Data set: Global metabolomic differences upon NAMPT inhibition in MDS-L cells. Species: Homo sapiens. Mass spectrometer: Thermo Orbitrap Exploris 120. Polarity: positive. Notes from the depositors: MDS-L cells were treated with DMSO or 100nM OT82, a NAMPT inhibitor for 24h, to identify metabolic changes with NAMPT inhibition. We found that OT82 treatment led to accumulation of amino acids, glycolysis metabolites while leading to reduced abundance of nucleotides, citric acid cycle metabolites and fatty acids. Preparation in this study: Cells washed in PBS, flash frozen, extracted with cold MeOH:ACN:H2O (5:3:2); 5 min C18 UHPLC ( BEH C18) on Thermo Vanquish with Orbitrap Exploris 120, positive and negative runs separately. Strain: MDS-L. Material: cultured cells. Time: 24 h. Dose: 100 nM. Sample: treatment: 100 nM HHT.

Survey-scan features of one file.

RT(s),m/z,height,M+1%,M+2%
126,727.571,3.8e4,-,-
126,131.035,3.7e4,-,-
126,780.552,1.6e5,67,-
126,416.352,1.5e5,34,-
126,766.575,1.3e5,-,-
126,750.544,7.6e4,70,-
126,769.593,7.4e4,-,-
126,502.303,6.9e4,-,-
126,362.853,5.6e4,-,-
126,381.243,5.4e4,-,-
126,508.857,5.1e4,-,-
126,419.250,4.8e4,-,-
126,123.080,4.3e4,-,-
126,836.616,4.1e4,-,-
126,103.956,4.1e4,-,-
126,407.250,4.0e4,-,-
126,259.094,3.4e4,-,-
127,808.585,3.9e5,53,-
127,177.164,1.7e5,-,-
127,227.125,1.5e5,-,-
127,398.327,1.2e5,-,-
127,195.174,1.2e5,-,-
127,806.569,9.7e4,-,-
127,830.568,9.3e4,-,-
127,792.591,7.5e4,-,-
127,756.554,7.3e4,58,-
127,180.138,4.5e4,-,-
127,789.620,4.1e4,-,-
127,86.097,3.6e4,-,-
127,354.895,3.3e4,-,-
127,279.093,4.6e5,18,-
127,295.227,3.0e5,22,-
127,313.238,2.0e5,-,-
127,301.075,1.9e5,-,-
127,768.553,9.3e4,-,-
127,375.212,9.3e4,-,-
127,832.584,8.0e4,56,-
127,151.075,7.8e4,-,-
127,185.154,6.8e4,-,-
127,385.167,6.4e4,-,-
127,153.127,5.2e4,-,-
127,307.188,5.2e4,-,-
127,754.062,5.0e4,-,-
127,305.172,4.7e4,-,-
127,812.608,4.4e4,-,-
127,822.524,4.1e4,-,-
127,294.228,4.0e4,-,-
127,239.164,4.0e4,-,-
127,323.147,3.9e4,-,-
127,283.191,3.7e4,-,-
127,379.251,3.7e4,-,-
127,173.078,3.4e4,-,-
127,738.542,2.9e4,-,-
127,438.197,3.4e5,-,-
127,754.536,2.5e5,-,-
127,101.071,1.7e5,-,-
127,416.215,1.3e5,-,-
127,330.316,1.0e5,-,-
127,323.183,9.9e4,-,-
127,348.326,8.2e4,-,-
127,175.112,6.6e4,-,-
127,213.600,4.8e4,-,-
127,328.248,4.5e4,-,-
127,333.204,4.3e4,-,-
127,749.531,4.2e4,-,-
127,321.240,4.2e4,-,-
127,788.557,4.1e4,-,-
127,746.510,3.7e4,-,-
127,743.577,3.6e4,-,-
127,197.154,3.6e4,-,-
127,267.196,3.1e4,-,-
127,611.186,3.1e4,-,-
127,876.571,2.9e4,-,-
127,83.060,5.0e5,-,-
127,124.087,3.9e5,-,-
127,99.056,1.7e5,-,-
127,192.138,1.6e5,-,-
127,294.865,7.8e4,-,-
127,272.258,6.9e4,-,-
127,74.060,6.2e4,-,-
127,595.014,6.2e4,-,-
127,122.071,5.2e4,-,-
127,125.071,4.8e4,-,-
127,618.090,4.8e4,-,-
127,593.017,4.5e4,-,-
127,165.091,4.0e4,-,-
127,440.359,3.3e4,-,-
128,256.300,1.2e5,-,-
128,165.113,4.8e4,-,-
128,346.223,4.1e4,-,-
128,793.594,3.7e4,-,-
128,216.923,3.2e5,-,-
128,418.280,1.4e5,-,-
128,446.311,1.3e5,22,-
128,274.201,7.4e4,-,-
128,80.948,6.2e4,-,-
128,514.410,4.6e4,-,-
128,441.209,4.3e4,-,-
128,315.214,3.8e4,-,-
128,181.122,3.3e4,-,-
